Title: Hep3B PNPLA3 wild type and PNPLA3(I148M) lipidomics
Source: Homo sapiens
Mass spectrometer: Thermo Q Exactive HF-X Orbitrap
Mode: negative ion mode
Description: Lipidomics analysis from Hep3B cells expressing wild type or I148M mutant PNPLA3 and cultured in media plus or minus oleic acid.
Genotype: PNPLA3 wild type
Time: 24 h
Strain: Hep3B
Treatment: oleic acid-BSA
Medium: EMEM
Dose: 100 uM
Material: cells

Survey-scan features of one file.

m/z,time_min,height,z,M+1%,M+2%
373.0496,21.99,3.8e4,-,-,-
458.8675,21.99,3.7e4,-,-,-
536.8835,22.00,1.7e5,-,-,-
504.9361,22.01,3.4e5,-,-,-
410.9511,22.01,7.4e4,-,-,-
473.2823,22.01,5.3e4,-,-,-
566.9014,22.01,4.1e4,-,-,-
646.8562,22.03,5.8e4,-,-,-
274.9765,22.04,2.0e5,-,-,-
674.9342,22.04,5.9e4,-,-,-
769.5705,22.16,7.4e4,1,46,-
860.5900,22.18,1.2e5,-,-,-
815.6039,22.18,9.1e4,-,-,-
777.6339,22.18,5.8e4,1,53,-
696.6576,22.18,3.8e4,-,-,-
794.6324,22.19,8.8e4,1,31,-
843.5924,22.19,8.6e4,-,-,-
811.5822,22.19,5.5e4,-,-,-
839.6183,22.19,5.4e4,1,63,-
781.6071,22.19,3.9e4,-,-,-
214.4135,22.21,6.3e4,-,-,-
373.0498,22.24,3.7e4,-,-,-
582.8802,22.26,5.6e4,-,-,-
248.9361,22.26,4.5e4,-,-,-
444.8908,22.26,4.5e4,-,-,-
789.8068,22.26,4.4e4,1,66,-
606.9470,22.27,8.6e4,-,-,-
578.8687,22.27,7.6e4,-,-,-
247.8197,22.27,5.1e4,-,-,-
742.9221,22.27,4.7e4,-,-,-
528.9303,22.27,4.0e4,-,-,-
248.8854,22.29,1.0e5,-,-,-
295.9512,22.29,4.9e4,-,-,-
248.9278,22.29,3.8e4,-,-,-
249.0349,22.30,1.1e5,-,-,-
572.9241,22.30,7.7e4,-,-,-
430.0688,22.30,6.6e4,-,-,-
688.9567,22.30,4.2e4,-,-,-
273.9803,22.32,6.4e4,-,-,-
546.9265,22.32,4.9e4,-,-,-
326.1874,22.40,3.7e4,-,-,-
249.0314,22.43,1.1e5,-,-,-
248.8924,22.43,5.4e4,-,-,-
227.9814,22.43,4.6e4,-,-,-
299.9795,22.43,4.0e4,-,-,-
364.8792,22.45,4.4e4,-,-,-
229.9369,22.45,4.1e4,-,-,-
214.4137,22.47,6.0e4,-,-,-
810.9090,22.47,4.0e4,-,-,-
210.9157,22.53,4.4e4,-,-,-
713.5371,22.66,3.7e4,-,-,-
699.6086,22.71,4.3e4,-,-,-
830.5922,22.74,4.2e4,-,-,-
348.9540,22.75,5.1e4,-,-,-
792.8598,22.77,6.3e4,-,-,-
740.8468,22.77,4.6e4,-,-,-
248.8863,22.80,8.0e4,-,-,-
296.8929,22.80,6.0e4,-,-,-
782.8319,22.80,4.0e4,-,-,-
471.4039,22.97,6.5e4,-,-,-
299.2590,22.97,3.8e4,-,-,-
514.4541,23.03,4.7e4,-,-,-
795.6346,23.05,3.9e4,-,-,-
235.9305,23.09,4.4e4,-,-,-
249.0293,23.09,4.0e4,-,-,-
795.5876,23.11,4.2e4,-,-,-
709.6461,23.13,2.6e5,-,-,-
462.3223,23.13,6.8e4,-,-,-
812.5850,23.13,4.2e4,-,-,-
841.6267,23.14,3.8e4,-,-,-
744.5985,23.17,9.7e4,-,-,-
737.5801,23.21,1.2e5,-,-,-
761.6042,23.21,5.7e4,-,-,-
1079.8578,23.22,4.1e4,-,-,-
723.6855,23.27,5.9e4,-,-,-
529.4714,23.30,4.5e4,-,-,-
751.7162,23.30,4.4e4,-,-,-
717.6104,23.30,4.1e4,-,-,-
702.5870,23.31,1.6e5,-,-,-
685.5881,23.31,5.4e4,-,-,-
426.4033,23.33,9.2e4,-,-,-
511.4730,23.33,6.8e4,1,41,-
539.5046,23.33,4.8e4,1,46,-
782.8315,23.33,4.3e4,-,-,-
481.4623,23.34,3.4e5,1,34,-
537.5250,23.34,2.1e5,1,34,-
397.3684,23.34,1.9e5,1,28,-
710.6494,23.34,1.5e5,-,-,-
581.5273,23.34,1.4e5,1,47,-
727.6000,23.34,1.3e5,-,-,-
483.4416,23.34,9.5e4,-,-,-
214.4133,23.34,8.0e4,-,-,-
296.8926,23.34,5.7e4,-,-,-
659.4534,23.34,4.0e4,-,-,-
497.4575,23.34,4.0e4,-,-,-
280.8982,23.34,3.9e4,-,-,-
724.6889,23.34,3.7e4,-,-,-
467.4466,23.36,3.5e5,1,31,-
439.4154,23.36,2.9e5,1,31,-
509.4935,23.36,2.9e5,-,-,-
